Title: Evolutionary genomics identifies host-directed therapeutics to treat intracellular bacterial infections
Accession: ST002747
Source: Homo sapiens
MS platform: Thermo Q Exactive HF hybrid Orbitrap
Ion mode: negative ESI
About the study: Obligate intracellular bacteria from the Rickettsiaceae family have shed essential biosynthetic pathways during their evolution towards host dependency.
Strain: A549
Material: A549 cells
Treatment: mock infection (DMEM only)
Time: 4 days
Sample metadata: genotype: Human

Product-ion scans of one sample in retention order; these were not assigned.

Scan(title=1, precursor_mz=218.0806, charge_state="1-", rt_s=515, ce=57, mass=[112.0598, 131.0762, 132.0604, 132.0821, 150.0931], rel_int=[3, 8, 3, 4, 100])

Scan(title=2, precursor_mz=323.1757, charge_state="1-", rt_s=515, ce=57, mass=[112.0594, 130.0700, 131.0765, 132.0601, 132.0830, 150.0932, 323.1761], rel_int=[3, 4, 11, 6, 6, 100, 23])

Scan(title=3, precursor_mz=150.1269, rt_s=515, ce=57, mass=[76.0373, 87.0643, 88.0706, 106.1033, 111.0530, 112.0595, 113.0657, 128.0546, 130.0701, 131.0537, 131.0763, 132.0603, 132.0825, 133.0666], rel_int=[13, 15, 21, 31, 13, 40, 22, 13, 29, 16, 100, 43, 50, 16])

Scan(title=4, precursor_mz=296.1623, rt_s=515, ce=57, mass=[145.0619, 150.0929, 189.0019, 232.9915, 250.0175], rel_int=[81, 100, 88, 58, 27])

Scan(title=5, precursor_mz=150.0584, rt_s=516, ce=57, mass=[76.0373, 87.0644, 88.0705, 106.1035, 111.0534, 112.0595, 113.0656, 128.0545, 130.0701, 131.0545, 131.0763, 132.0606, 132.0827, 133.0668], rel_int=[14, 17, 25, 36, 15, 35, 20, 19, 29, 20, 100, 39, 57, 17])

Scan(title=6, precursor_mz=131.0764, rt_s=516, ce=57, mass=[69.0429, 88.0705, 100.9790, 112.0593, 131.0765], rel_int=[11, 12, 8, 29, 100])

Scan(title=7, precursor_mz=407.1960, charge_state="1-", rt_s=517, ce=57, mass=[78.9589, 113.0652, 130.0698, 131.0760, 132.0603, 132.0822, 150.0931, 242.0792], rel_int=[3, 2, 3, 9, 4, 5, 100, 2])

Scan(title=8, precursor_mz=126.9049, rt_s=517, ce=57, mass=[109.0405, 126.9050], rel_int=[1, 100])

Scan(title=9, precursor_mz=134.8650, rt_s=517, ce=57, mass=[72.9929, 75.0088, 80.9253, 134.8653], rel_int=[2, 12, 1, 100])

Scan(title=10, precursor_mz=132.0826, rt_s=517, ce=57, mass=[64.9350, 71.0140, 72.9932, 115.0035, 132.0828], rel_int=[6, 68, 19, 100, 57])

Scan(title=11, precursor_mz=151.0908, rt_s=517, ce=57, mass=[60.0423, 75.0312, 89.0742, 107.1071, 112.0574, 113.0632, 114.0696, 129.0584, 131.0744, 132.0578, 132.0802, 133.0639, 133.0865, 134.0704], rel_int=[10, 12, 22, 27, 15, 26, 22, 13, 25, 18, 100, 46, 63, 11])

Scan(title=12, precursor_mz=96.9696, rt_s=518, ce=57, mass=[78.9591, 96.9696], rel_int=[100, 12])

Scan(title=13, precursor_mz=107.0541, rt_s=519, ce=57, mass=[73.0154, 75.0310, 79.9119, 85.0388, 100.8844, 104.9313, 107.0541], rel_int=[69, 100, 3, 2, 2, 2, 47])

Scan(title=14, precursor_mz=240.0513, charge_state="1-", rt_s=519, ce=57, mass=[110.0247, 111.0086, 128.0353, 240.0515], rel_int=[100, 2, 11, 5])

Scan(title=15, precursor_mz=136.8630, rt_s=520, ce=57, mass=[51.8897, 64.0602, 78.5495, 79.8159, 93.0350, 118.1940, 136.8627], rel_int=[3, 3, 3, 3, 4, 3, 100])

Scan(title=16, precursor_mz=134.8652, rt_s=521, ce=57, mass=[53.8987, 53.9446, 75.0087, 98.9988, 107.8816, 134.8653], rel_int=[1, 1, 1, 1, 1, 100])

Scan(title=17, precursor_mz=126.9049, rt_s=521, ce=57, mass=[60.9142, 126.9049], rel_int=[1, 100])

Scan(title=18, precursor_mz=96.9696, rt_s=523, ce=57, mass=[78.9590, 96.9696], rel_int=[100, 12])

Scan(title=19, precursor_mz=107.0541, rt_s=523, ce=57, mass=[73.0152, 75.0310, 81.0377, 107.0540], rel_int=[100, 99, 14, 46])

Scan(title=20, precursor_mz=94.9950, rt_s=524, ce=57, mass=[81.9155, 82.8305, 94.9949], rel_int=[13, 14, 100])

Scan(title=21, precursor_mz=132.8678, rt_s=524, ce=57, mass=[71.0138, 72.9930, 89.0245, 115.0036, 132.8678], rel_int=[27, 8, 3, 44, 100])

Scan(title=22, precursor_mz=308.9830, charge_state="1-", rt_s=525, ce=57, mass=[70.0274, 94.9947, 138.9845, 218.1317], rel_int=[24, 26, 100, 58])

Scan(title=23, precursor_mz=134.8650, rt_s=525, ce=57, mass=[72.9931, 75.0087, 134.8653], rel_int=[1, 4, 100])

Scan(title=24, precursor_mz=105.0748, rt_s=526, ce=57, mass=[62.7334, 63.6456, 85.7825, 105.0750], rel_int=[7, 7, 8, 100])

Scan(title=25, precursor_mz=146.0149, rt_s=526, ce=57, mass=[102.0560, 128.0352], rel_int=[100, 40])

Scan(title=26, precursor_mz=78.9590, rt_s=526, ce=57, mass=[62.9640, 78.9590], rel_int=[1, 100])

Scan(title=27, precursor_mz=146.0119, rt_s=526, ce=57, mass=[102.0560, 128.0352], rel_int=[100, 41])

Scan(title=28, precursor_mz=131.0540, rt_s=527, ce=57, mass=[70.0298, 95.0254, 113.0355, 114.0197, 131.0540], rel_int=[16, 8, 10, 17, 100])

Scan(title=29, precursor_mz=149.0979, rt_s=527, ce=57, mass=[105.0748, 129.0417, 130.0479, 131.0541], rel_int=[100, 3, 19, 16])

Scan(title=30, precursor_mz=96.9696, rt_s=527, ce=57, mass=[78.9590, 96.9696], rel_int=[100, 12])

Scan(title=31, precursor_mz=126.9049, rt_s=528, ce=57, mass=[63.2080, 69.6747, 82.1621, 86.7119, 88.5937, 112.6468, 126.9049], rel_int=[1, 1, 1, 1, 1, 1, 100])

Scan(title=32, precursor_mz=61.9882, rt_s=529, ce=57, mass=[61.9882], rel_int=[100])

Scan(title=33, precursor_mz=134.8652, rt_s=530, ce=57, mass=[56.0241, 75.0088, 134.8653], rel_int=[1, 5, 100])

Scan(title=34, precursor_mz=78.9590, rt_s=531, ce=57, mass=[74.0052, 78.9590], rel_int=[1, 100])

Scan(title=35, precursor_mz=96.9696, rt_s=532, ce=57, mass=[78.9590, 96.9696], rel_int=[100, 11])

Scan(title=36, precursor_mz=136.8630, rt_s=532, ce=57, mass=[78.9590, 93.0349, 120.0164, 136.8627], rel_int=[4, 3, 2, 100])

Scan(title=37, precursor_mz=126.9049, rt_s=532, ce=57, mass=[79.0312, 126.9050], rel_int=[1, 100])

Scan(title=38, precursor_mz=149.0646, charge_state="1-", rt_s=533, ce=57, mass=[105.0748, 130.0474, 131.0539, 149.0646], rel_int=[100, 20, 25, 42])

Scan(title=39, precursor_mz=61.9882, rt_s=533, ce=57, mass=[61.9882], rel_int=[100])

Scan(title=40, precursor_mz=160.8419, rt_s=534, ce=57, mass=[54.5412, 69.3747, 117.3440, 150.8199, 160.8421], rel_int=[3, 2, 3, 3, 100])

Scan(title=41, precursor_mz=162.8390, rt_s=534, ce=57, mass=[84.9431, 92.9958, 114.0265, 118.9919, 151.9428, 162.8391], rel_int=[4, 6, 4, 6, 4, 100])

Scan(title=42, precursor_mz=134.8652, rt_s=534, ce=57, mass=[51.0027, 75.0087, 134.8654], rel_int=[1, 3, 100])

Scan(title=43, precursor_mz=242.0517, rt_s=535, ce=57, mass=[61.9883, 65.8903, 78.9590, 84.4839, 119.6286, 128.7751], rel_int=[100, 26, 35, 26, 26, 27])

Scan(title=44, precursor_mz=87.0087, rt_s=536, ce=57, mass=[87.0087], rel_int=[100])

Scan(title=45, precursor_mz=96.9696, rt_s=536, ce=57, mass=[78.9591, 96.9696], rel_int=[100, 11])

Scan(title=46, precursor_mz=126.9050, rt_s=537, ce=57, mass=[62.0415, 126.9049], rel_int=[1, 100])

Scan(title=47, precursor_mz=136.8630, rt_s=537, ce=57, mass=[67.0415, 67.9688, 88.0745, 93.0342, 102.9569, 109.0854, 136.8629], rel_int=[3, 3, 4, 4, 4, 3, 100])

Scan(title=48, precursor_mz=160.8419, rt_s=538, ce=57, mass=[51.6706, 66.9984, 69.5339, 70.0713, 109.2851, 134.7760, 160.8420], rel_int=[4, 4, 3, 3, 3, 4, 100])

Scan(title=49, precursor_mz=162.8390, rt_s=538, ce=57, mass=[55.9643, 57.0364, 92.9961, 118.9921, 162.8390], rel_int=[3, 4, 5, 7, 100])

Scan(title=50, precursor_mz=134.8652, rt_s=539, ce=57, mass=[75.0086, 76.0181, 104.9312, 134.8654], rel_int=[3, 1, 1, 100])

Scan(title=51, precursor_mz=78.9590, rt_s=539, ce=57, mass=[53.1022, 55.1380, 61.1754, 62.6966, 71.6610, 78.9591], rel_int=[1, 1, 1, 1, 1, 100])

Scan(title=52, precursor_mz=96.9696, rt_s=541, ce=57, mass=[78.9591, 96.9696], rel_int=[100, 12])

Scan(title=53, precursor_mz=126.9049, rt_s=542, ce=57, mass=[75.8090, 126.9049], rel_int=[1, 100])

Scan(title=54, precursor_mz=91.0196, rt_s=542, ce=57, mass=[56.7498], rel_int=[100])

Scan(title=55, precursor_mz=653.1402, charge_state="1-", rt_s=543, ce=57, mass=[78.9590, 96.9695, 107.0363, 134.0469, 306.0762, 346.0556], rel_int=[100, 13, 4, 8, 11, 64])

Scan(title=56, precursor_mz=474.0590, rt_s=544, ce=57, mass=[78.9590, 166.9750], rel_int=[100, 38])

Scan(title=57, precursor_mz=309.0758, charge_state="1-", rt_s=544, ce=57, mass=[58.0298, 74.0247, 79.9330, 128.0358, 129.0388, 143.0461, 144.0499, 173.0734, 180.0497, 199.1409, 255.0810, 273.0920, 275.0964, 309.0773], rel_int=[15, 18, 11, 25, 28, 38, 29, 11, 18, 10, 30, 39, 14, 100])

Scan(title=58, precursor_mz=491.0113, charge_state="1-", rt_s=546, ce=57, mass=[78.9590, 96.9696, 166.9750, 323.0286, 402.9976], rel_int=[100, 4, 38, 24, 3])

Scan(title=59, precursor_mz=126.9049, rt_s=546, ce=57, mass=[65.0460, 73.9423, 126.9049], rel_int=[1, 1, 100])

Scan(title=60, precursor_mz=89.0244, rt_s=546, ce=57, mass=[84.8355, 89.0244], rel_int=[7, 100])

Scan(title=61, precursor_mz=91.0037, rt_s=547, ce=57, mass=[52.3217, 53.4024, 78.4950, 82.0835, 84.6262, 86.6027, 88.8075], rel_int=[96, 85, 96, 86, 93, 91, 100])

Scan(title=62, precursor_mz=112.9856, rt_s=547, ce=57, mass=[68.9957, 112.9859], rel_int=[100, 5])

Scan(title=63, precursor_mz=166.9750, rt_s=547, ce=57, mass=[78.9591], rel_int=[100])

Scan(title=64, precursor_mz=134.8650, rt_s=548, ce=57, mass=[50.0693, 59.9232, 83.0000, 134.8653], rel_int=[2, 2, 2, 100])

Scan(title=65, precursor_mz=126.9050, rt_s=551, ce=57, mass=[61.3944, 100.4622, 126.9049], rel_int=[1, 1, 100])

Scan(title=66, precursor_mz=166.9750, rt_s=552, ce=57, mass=[78.9591], rel_int=[100])

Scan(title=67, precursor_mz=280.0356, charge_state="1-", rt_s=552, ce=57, mass=[78.9591, 96.9696], rel_int=[76, 100])

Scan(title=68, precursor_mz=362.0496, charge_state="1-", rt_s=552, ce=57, mass=[67.0057, 78.9592, 84.0436, 229.0114], rel_int=[50, 100, 56, 62])

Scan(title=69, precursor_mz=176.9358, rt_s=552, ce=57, mass=[78.9590, 158.9254, 176.9359], rel_int=[100, 15, 14])

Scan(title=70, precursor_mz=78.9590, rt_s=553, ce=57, mass=[62.9640, 78.9590], rel_int=[1, 100])

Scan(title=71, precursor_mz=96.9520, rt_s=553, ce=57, mass=[78.9590], rel_int=[100])

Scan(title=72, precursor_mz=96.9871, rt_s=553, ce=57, mass=[78.9590], rel_int=[100])

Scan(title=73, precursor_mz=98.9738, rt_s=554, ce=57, mass=[78.9590, 80.9633, 98.9738], rel_int=[36, 100, 17])

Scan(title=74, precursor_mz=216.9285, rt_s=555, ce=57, mass=[78.9590, 96.9696, 198.9182], rel_int=[100, 80, 10])

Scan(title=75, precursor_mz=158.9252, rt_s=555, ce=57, mass=[78.9590, 158.9253], rel_int=[100, 71])

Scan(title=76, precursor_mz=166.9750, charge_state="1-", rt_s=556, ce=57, mass=[78.9590], rel_int=[100])

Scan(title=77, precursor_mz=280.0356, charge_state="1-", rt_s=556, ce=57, mass=[78.9590, 96.9696], rel_int=[86, 100])

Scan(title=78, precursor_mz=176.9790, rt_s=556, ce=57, mass=[78.9590, 158.9253], rel_int=[100, 16])

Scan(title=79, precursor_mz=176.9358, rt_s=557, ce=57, mass=[78.9590, 158.9254, 176.9358], rel_int=[100, 16, 17])

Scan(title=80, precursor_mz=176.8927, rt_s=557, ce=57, mass=[78.9590, 158.9253], rel_int=[100, 14])

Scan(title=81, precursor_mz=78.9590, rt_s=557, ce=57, mass=[62.9640, 78.9590], rel_int=[1, 100])

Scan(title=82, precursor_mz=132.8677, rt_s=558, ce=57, mass=[78.9588, 96.9696, 97.0576, 115.0035, 132.8678], rel_int=[8, 7, 2, 4, 100])

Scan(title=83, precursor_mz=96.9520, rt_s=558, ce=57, mass=[78.9590], rel_int=[100])

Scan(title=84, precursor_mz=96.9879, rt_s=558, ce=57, mass=[78.9591], rel_int=[100])

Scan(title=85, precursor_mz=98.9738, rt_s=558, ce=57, mass=[78.9590, 80.9633, 98.9739], rel_int=[35, 100, 16])

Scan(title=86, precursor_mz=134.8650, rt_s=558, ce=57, mass=[90.8802, 94.9243, 134.8653], rel_int=[1, 1, 100])

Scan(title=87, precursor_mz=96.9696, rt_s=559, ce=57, mass=[78.9590, 96.9695], rel_int=[100, 12])

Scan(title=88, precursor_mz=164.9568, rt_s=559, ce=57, mass=[78.9590, 96.9696], rel_int=[83, 100])

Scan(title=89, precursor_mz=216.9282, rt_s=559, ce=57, mass=[78.9590, 96.9696, 198.9184], rel_int=[100, 75, 11])

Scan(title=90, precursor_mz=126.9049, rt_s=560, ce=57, mass=[110.9611, 126.9049], rel_int=[1, 100])

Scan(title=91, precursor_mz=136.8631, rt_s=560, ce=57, mass=[58.3069, 84.0813, 103.9217, 108.7178, 119.7004, 120.7309, 136.8628], rel_int=[3, 3, 4, 3, 3, 4, 100])
